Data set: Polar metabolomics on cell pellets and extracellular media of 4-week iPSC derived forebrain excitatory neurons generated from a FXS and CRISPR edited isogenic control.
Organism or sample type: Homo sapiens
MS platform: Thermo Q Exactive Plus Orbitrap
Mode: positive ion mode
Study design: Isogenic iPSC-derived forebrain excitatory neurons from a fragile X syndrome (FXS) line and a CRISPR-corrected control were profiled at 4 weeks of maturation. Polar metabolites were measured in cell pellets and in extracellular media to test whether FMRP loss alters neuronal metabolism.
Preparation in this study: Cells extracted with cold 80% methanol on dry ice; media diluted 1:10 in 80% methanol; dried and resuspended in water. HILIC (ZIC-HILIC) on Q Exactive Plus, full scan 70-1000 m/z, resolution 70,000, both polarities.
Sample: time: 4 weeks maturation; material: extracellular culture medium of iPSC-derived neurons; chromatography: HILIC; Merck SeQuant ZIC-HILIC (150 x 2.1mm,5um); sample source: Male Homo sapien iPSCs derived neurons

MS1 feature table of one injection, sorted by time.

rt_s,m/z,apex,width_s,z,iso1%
372,155.093,5.5e4,7,-,-
372,112.040,5.5e4,16,-,-
372,154.123,5.1e4,12,-,-
374,182.165,1.5e5,39,-,-
374,185.165,1.2e5,16,-,-
374,221.075,9.4e4,7,-,-
374,339.264,8.2e4,26,-,-
374,255.101,3.9e4,16,-,-
375,267.174,4.2e5,32,-,-
375,92.037,3.6e5,56,-,-
375,89.108,2.8e5,40,-,-
375,202.043,2.5e5,14,-,-
375,284.197,1.5e5,30,-,-
375,163.098,1.4e5,37,-,-
375,163.075,1.2e5,39,-,-
375,175.023,9.6e4,9,-,-
375,95.086,7.5e4,25,-,-
375,400.887,4.9e4,12,-,-
375,108.056,4.6e4,22,-,-
377,125.071,5.8e5,63,-,-
377,198.124,4.7e5,11,-,-
377,122.072,4.6e5,39,-,-
377,172.116,3.1e5,53,-,-
377,190.013,2.9e5,13,-,-
377,85.077,2.3e5,50,-,-
377,149.082,1.4e5,37,-,-
377,190.144,1.4e5,13,-,-
377,151.097,1.2e5,40,-,-
377,188.128,1.1e5,17,-,-
377,371.089,8.6e4,22,-,-
377,191.093,7.9e4,10,-,-
377,216.049,5.0e4,7,-,-
378,81.045,5.4e5,53,-,-
378,245.161,5.0e5,13,-,-
378,145.097,4.0e5,57,-,-
378,221.092,3.6e5,17,-,-
378,140.082,2.9e5,47,-,-
378,330.062,1.9e5,27,-,-
378,142.123,1.7e5,39,-,-
378,96.045,1.5e5,37,-,-
378,142.086,1.4e5,32,-,-
378,187.108,1.3e5,30,-,-
378,158.165,1.2e5,29,-,-
378,110.060,1.0e5,36,-,-
378,279.093,9.8e4,19,-,-
378,212.106,9.2e4,25,-,-
378,163.133,8.3e4,27,-,-
378,178.108,7.1e4,27,-,-
378,228.123,6.7e4,19,-,-
380,144.102,2.7e5,21,-,-
380,99.056,2.5e5,50,-,-
380,396.195,1.6e5,10,-,-
380,391.284,9.3e4,29,-,-
381,118.045,5.9e5,11,-,-
381,155.154,2.1e5,22,-,-
381,427.098,2.0e5,9,-,-
381,254.100,1.6e5,14,-,-
381,405.116,1.6e5,11,-,-
381,136.076,1.4e5,39,-,-
381,222.097,1.3e5,14,-,-
381,336.120,1.1e5,11,-,-
383,72.085,4.1e5,11,-,-
383,301.111,3.6e5,13,-,-
383,72.102,3.5e5,10,-,-
383,100.076,3.0e5,53,-,-
383,314.139,2.9e5,13,-,-
383,418.177,1.8e5,10,-,-
383,203.077,1.6e5,13,-,-
383,313.067,1.5e5,11,-,-
383,354.079,1.2e5,9,-,-
383,328.296,1.1e5,14,-,-
384,298.161,5.0e5,13,1,29
384,76.095,4.5e5,11,-,-
384,374.213,4.2e5,11,-,-
384,222.109,3.6e5,14,-,-
384,320.143,3.2e5,14,-,-
384,238.086,2.3e5,11,-,-
384,122.081,2.1e5,32,-,-
384,117.103,2.1e5,42,-,-
384,101.071,2.1e5,46,-,-
384,148.087,1.8e5,20,-,-
384,152.082,1.8e5,43,-,-
384,140.038,1.5e5,14,-,-
384,88.022,1.4e5,40,-,-
385,291.085,3.2e5,9,-,-
385,141.066,2.2e5,32,-,-
385,261.144,1.9e5,10,-,-
385,153.102,1.8e5,9,-,-
385,91.030,1.7e5,44,-,-
385,105.045,1.6e5,13,-,-
385,196.064,1.4e5,14,-,-
385,372.319,1.3e5,40,-,-
385,373.138,1.2e5,14,-,-
385,83.050,1.1e5,13,-,-
387,330.116,4.5e5,16,-,-
387,118.097,4.5e5,11,-,-
387,356.218,2.1e5,11,-,-
387,207.107,1.7e5,10,-,-
387,340.198,1.4e5,11,-,-
387,500.297,1.3e5,11,-,-
387,185.092,1.2e5,19,-,-
387,159.076,9.7e4,21,-,-
388,217.155,2.4e5,7,-,-
388,94.066,1.6e5,14,-,-
390,217.118,1.5e5,16,-,-
391,107.061,5.3e5,42,-,-
391,309.137,3.2e5,10,-,-
391,386.082,2.7e5,10,-,-
391,214.099,2.0e5,11,-,-
394,74.061,7.1e5,36,-,-
394,297.080,6.2e5,14,-,-
394,253.116,4.7e5,14,-,-
395,499.207,4.5e5,10,-,-
395,101.108,3.2e5,66,-,-
395,194.118,3.2e5,56,-,-
397,390.148,7.2e5,11,-,-
397,483.229,6.9e5,11,-,-
397,352.098,4.1e5,10,-,-
397,194.048,3.5e5,14,-,-
398,128.071,5.6e5,37,-,-
398,294.130,5.6e5,11,-,-
398,338.182,5.5e5,18,-,-
398,109.076,4.1e5,46,-,-
400,79.042,5.8e5,11,-,-
400,235.080,5.5e5,24,-,-
400,354.169,4.9e5,20,-,-
400,97.042,2.0e5,14,-,-
401,71.063,5.7e5,16,-,-
401,92.037,4.2e5,120,-,-
401,445.164,2.7e5,14,-,-
402,232.118,2.8e5,20,-,-
404,204.063,4.7e5,10,-,-
404,141.139,4.5e5,280,-,-
404,71.073,3.6e5,16,-,-
405,188.101,5.9e5,10,-,-
405,365.105,4.3e5,33,-,-
405,363.090,3.8e5,14,-,-
405,260.072,3.6e5,19,-,-
405,236.072,3.6e5,16,-,-
405,434.177,3.6e5,14,-,-
407,95.050,5.1e5,11,-,-
407,142.086,3.1e5,14,-,-
407,455.185,2.0e5,9,-,-
408,277.083,2.5e5,9,-,-
408,198.124,2.1e5,10,-,-
409,255.101,3.2e5,10,-,-
411,155.082,1.7e5,67,-,-
411,242.019,1.5e5,9,-,-
412,103.087,1.2e5,76,-,-
412,132.081,5.4e4,10,-,-
414,124.087,6.3e5,11,-,-
414,212.212,1.4e5,53,-,-
414,140.126,1.0e5,74,-,-
414,187.144,9.5e4,20,-,-
414,190.050,7.5e4,52,-,-
414,269.211,5.5e4,14,-,-
414,191.093,4.6e4,10,-,-
415,118.123,2.9e5,17,-,-
415,249.087,1.3e5,14,-,-
415,248.027,1.2e5,11,-,-
415,189.123,8.6e4,10,-,-
415,127.123,8.5e4,43,-,-
415,249.061,8.0e4,11,-,-
415,150.059,7.6e4,44,-,-
415,95.086,7.5e4,46,-,-
415,240.181,5.6e4,9,-,-
417,144.982,5.0e5,23,-,-
417,200.027,2.0e5,11,-,-
417,279.101,2.0e5,11,-,-
417,128.082,1.5e5,76,-,-
417,155.154,1.0e5,60,-,-
417,268.177,9.4e4,30,-,-
417,156.991,9.1e4,19,-,-
417,178.098,8.7e4,14,-,-
417,138.055,7.3e4,20,-,-
417,223.169,5.7e4,9,-,-
418,172.097,6.7e5,32,1,12
418,107.061,3.5e5,90,-,-
418,205.097,1.8e5,21,-,-
418,137.107,1.6e5,6,-,-
418,151.087,1.1e5,57,-,-
418,135.092,9.6e4,27,-,-
418,193.109,8.7e4,47,-,-
418,133.076,7.0e4,26,-,-
418,165.102,5.1e4,7,-,-
420,146.165,6.6e5,87,-,-
420,333.169,1.8e5,13,-,-
420,162.045,1.6e5,14,-,-
420,162.090,1.3e5,13,-,-
420,126.103,1.0e5,30,-,-
420,212.033,1.0e5,13,-,-
420,234.918,6.9e4,11,-,-
420,357.073,6.7e4,16,-,-
420,160.116,6.6e4,19,-,-
420,120.102,5.6e4,17,-,-
420,280.169,4.7e4,9,-,-
420,329.064,4.3e4,10,-,-
421,162.104,4.4e5,14,-,-
421,125.038,1.8e5,20,-,-
421,262.066,1.8e5,19,-,-
